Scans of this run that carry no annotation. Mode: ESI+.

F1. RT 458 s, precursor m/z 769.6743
strong (>30%): 769.6765
medium (5-30%): 164.9863 179.0011 180.0009 180.9816 194.9964 197.0145 198.9905 210.9918 213.0063 214.9846 229.0066 249.0803 417.2626 435.2771
weak (<5%): 182.9711 198.8629 281.1120

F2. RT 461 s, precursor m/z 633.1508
strong (>30%): 633.1498
medium (5-30%): 357.0669
weak (<5%): 223.0634 225.0633 281.0502 282.0479 283.0453 287.0087 299.0657 300.0595 301.0576 329.2442 343.0216 355.0734 356.0709 358.0688 373.1044 631.4539

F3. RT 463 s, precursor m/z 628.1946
strong (>30%): 223.0635 266.9982 299.0621 355.0714 356.0744 625.0367
medium (5-30%): 149.0450 224.0659 225.0394 281.0518 282.0529 285.0089 297.0815 341.0177 357.0691 359.0251 371.1009 372.1040

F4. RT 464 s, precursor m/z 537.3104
strong (>30%): 537.3110
medium (5-30%): 282.2784 363.1739 497.2835
weak (<5%): 83.0857 184.8892 185.8913 223.0682 256.2646 299.0663 307.1094 309.2810 419.2381 441.2134 498.2783 515.2755 535.2961

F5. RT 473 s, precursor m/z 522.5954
strong (>30%): 522.5967
medium (5-30%): 519.2617 520.2635

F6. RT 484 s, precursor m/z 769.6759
strong (>30%): 178.9997 769.6719
medium (5-30%): 164.9855 180.9833 180.9981 194.9952 196.9791 197.0120 198.9923 210.9914 213.0062 214.9855 229.0023 249.0800 267.0923 281.1081 435.2771
weak (<5%): 265.0772

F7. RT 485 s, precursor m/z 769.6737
strong (>30%): 179.0011 769.6733
medium (5-30%): 164.9878 180.0009 180.9808 194.9959 196.9748 197.0113 199.0006 210.9927 213.0064 214.9851 229.0012 249.0813 435.2749
weak (<5%): 195.9982 198.0117 263.0930

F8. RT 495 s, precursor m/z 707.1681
strong (>30%): 707.1682
medium (5-30%): 357.0699
weak (<5%): 223.0618 266.9954 281.0489 282.0539 283.0506 285.0111 287.0107 299.0634 343.0134 355.0681 356.0713 358.0668 359.0283 361.0234 373.0962 431.0877

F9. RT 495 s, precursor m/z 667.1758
strong (>30%): 341.0171 342.0198 355.0718 359.0302 360.0283 429.0865
medium (5-30%): 73.0469 149.0439 207.0321 221.0857 225.0421 239.0963 281.0527 299.0638 311.2930 356.0704 361.0250 496.2683

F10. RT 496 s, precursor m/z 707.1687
strong (>30%): 707.1686
medium (5-30%): 357.0685
weak (<5%): 149.0472 223.0628 225.0591 267.9976 285.0096 299.0674 300.0616 301.0572 341.0182 355.0685 356.0691 358.0652 361.0250 371.1586 373.0987 431.0885

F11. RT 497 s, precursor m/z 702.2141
strong (>30%): 223.0627 281.0519 299.0636 355.0706
medium (5-30%): 193.0169 225.0442 267.0010 285.0092 300.0612 341.0194 342.0194 356.0699 357.0666 359.0275 371.1015 429.0867 699.5919 700.5926

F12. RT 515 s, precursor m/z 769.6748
strong (>30%): 179.0020 769.6735
medium (5-30%): 164.9859 180.0018 180.9818 194.9960 196.9806 197.0122 198.9915 210.9908 213.0059 229.0017 281.1029 435.2802
weak (<5%): 198.0099 214.9879 249.0801 436.2767

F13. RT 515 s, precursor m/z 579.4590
strong (>30%): 579.4599
medium (5-30%): 257.2114 323.2609
weak (<5%): 82.9464 123.1181 282.2796 311.3041 324.2628 379.2899 577.5056

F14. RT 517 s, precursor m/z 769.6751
strong (>30%): 179.0009 769.6757
medium (5-30%): 164.9851 180.0001 180.9817 194.9962 197.0118 210.9916 213.0069 214.9859 229.0028 249.0786 281.1050 413.1986 435.2769
weak (<5%): 196.9780 267.0910 449.2954

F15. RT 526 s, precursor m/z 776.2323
strong (>30%): 223.0639 299.0632 355.0703 356.0714 371.1014
medium (5-30%): 266.9996 281.0520 285.0094 297.0836 300.0628 341.0185 357.0689 359.0293 360.0300 372.1027 429.0883 430.0891 445.1207

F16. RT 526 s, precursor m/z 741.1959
strong (>30%): 149.0448 281.0515 299.0613 359.0291
medium (5-30%): 147.0661 221.0852 225.0421 239.0951 282.0518 300.0639 301.0603 326.9640 341.0186 342.0186 344.9748 355.0689 415.0374 429.0890

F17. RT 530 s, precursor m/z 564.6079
strong (>30%): 564.6085
medium (5-30%): 281.2976 282.2798 299.3062 309.3256 310.3121 311.3122 327.3382
weak (<5%): 142.9409 145.0899 283.2856 312.3209 522.5981 523.6036 562.4048

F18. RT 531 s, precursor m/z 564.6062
strong (>30%): 282.2780 310.3123 564.6096
medium (5-30%): 281.2929 283.2845 299.3061 312.3217 327.3357
weak (<5%): 309.3286 311.3116 561.4094 562.3872

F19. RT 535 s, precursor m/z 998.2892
strong (>30%): 355.0712 371.1037 429.0884
medium (5-30%): 223.0637 281.0512 285.0073 299.0614 300.0596 341.0162 342.0191 356.0723 357.0676 359.0289 372.1036 373.0941 430.0894 431.0859 445.1195

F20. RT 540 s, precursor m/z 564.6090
strong (>30%): 564.6077
medium (5-30%): 281.2941 282.2788 299.3044 310.3122 312.3271 327.3369
weak (<5%): 123.0425 209.0771 221.1159 283.2816 309.3275 311.3134 313.3305 328.3360 522.5952 561.3564 562.4028

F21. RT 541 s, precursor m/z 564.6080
strong (>30%): 564.6082
medium (5-30%): 281.2962 282.2786 283.2809 299.3022 310.3114
weak (<5%): 85.1012 235.2031 309.3326 311.3100 312.3334 313.3337 325.3238 327.3382 397.1977 522.5898 561.3920

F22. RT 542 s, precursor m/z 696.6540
strong (>30%): 311.2947
medium (5-30%): 179.0035 194.9968 209.0121 211.0287 227.0235 229.0006 312.2987 696.6487
weak (<5%): 121.1048 193.0208 283.2628 414.2955

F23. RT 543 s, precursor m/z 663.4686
strong (>30%): 311.2923 439.2029 495.2702 496.2686 551.3212 607.3901
medium (5-30%): 184.9802 225.0435 383.1416 421.2639 422.2746 440.2055 552.3319 576.4566 646.4800 661.3557 661.4840

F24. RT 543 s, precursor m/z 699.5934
strong (>30%): 311.2941 699.5978
medium (5-30%): 179.0008 180.0027 193.0149 194.9941 197.0100 211.0259 213.0101 227.0210 228.0225 229.0023 312.2979 355.0664 696.6478 697.6485
weak (<5%): 211.0028 313.2943

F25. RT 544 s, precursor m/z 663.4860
strong (>30%): 495.2660 663.4921
medium (5-30%): 311.2952 334.2392 359.0284 421.2708 422.2697 439.2137 440.2054 496.2652 551.3261 552.3319 576.4573 607.3950 608.4000 660.5275 661.2991 661.4897

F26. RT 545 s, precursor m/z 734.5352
strong (>30%): 734.5337
medium (5-30%): 731.5143

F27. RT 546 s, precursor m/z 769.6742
strong (>30%): 179.0016 769.6760
medium (5-30%): 164.9854 180.0012 180.9832 194.9959 197.0109 198.9925 210.9924 213.0066 229.0032 267.0901 281.1058 435.2772
weak (<5%): 195.9973 214.9895 230.0003 449.2968

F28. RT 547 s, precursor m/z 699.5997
strong (>30%): 311.2969
medium (5-30%): 179.0011 193.0172 194.0171 194.9969 211.0266 227.0234 312.2991 355.0725 371.0997 449.2942 696.6542 697.6581 699.5972
weak (<5%): 209.0126 223.0645 225.0454 299.0591

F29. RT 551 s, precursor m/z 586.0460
strong (>30%): 558.0168 586.0469
medium (5-30%): 123.0426 245.9379 393.9687 455.9809 475.9932

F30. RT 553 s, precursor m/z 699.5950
strong (>30%): 311.2947 699.5975
medium (5-30%): 179.0017 193.0161 197.0099 209.0124 211.0268 212.0260 213.0064 223.0636 227.0211 229.0028 299.0625 312.2994 355.0694 696.6473 697.6472
weak (<5%): 123.0392
